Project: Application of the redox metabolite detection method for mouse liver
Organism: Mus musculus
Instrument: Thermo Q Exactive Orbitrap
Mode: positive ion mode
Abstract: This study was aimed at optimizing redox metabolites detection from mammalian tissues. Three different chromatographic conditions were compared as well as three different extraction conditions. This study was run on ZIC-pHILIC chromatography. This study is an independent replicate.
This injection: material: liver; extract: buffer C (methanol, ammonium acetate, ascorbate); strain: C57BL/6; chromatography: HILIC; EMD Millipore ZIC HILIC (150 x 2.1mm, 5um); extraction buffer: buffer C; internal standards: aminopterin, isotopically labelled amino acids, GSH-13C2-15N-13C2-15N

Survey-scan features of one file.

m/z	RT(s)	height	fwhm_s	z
336.310	182	6.8e4	179	-
408.368	182	6.2e4	36	-
844.523	182	4.0e4	12	-
628.550	184	8.9e4	18	-
489.359	184	6.7e4	31	-
179.107	184	5.8e4	69	-
904.831	185	2.0e5	146	-
877.803	185	1.3e5	140	-
258.170	185	7.5e4	15	-
588.447	185	6.2e4	137	-
305.303	185	5.8e4	9	-
838.781	185	5.6e4	28	-
127.112	185	5.2e4	21	-
304.175	185	5.0e4	17	-
436.160	185	4.9e4	13	-
214.253	185	4.7e4	166	-
169.170	185	4.2e4	10	-
284.196	187	2.1e5	157	-
304.211	187	2.1e5	18	-
247.107	187	1.5e5	18	-
402.357	187	1.1e5	30	-
294.170	187	7.4e4	16	-
327.252	187	7.3e4	204	-
156.138	187	5.9e4	170	-
117.102	187	5.7e4	191	-
327.078	187	5.7e4	30	-
334.338	187	5.4e4	15	-
113.060	187	5.3e4	25	-
556.441	187	5.3e4	16	-
477.398	187	4.9e4	21	-
793.554	187	4.8e4	10	-
291.253	187	4.0e4	16	-
448.290	188	1.8e5	213	1
203.139	188	1.3e5	22	-
366.212	188	8.8e4	18	-
292.165	188	7.6e4	13	-
164.082	188	6.2e4	13	-
461.169	188	6.2e4	7	-
74.060	188	5.3e4	21	-
123.047	190	2.7e5	10	-
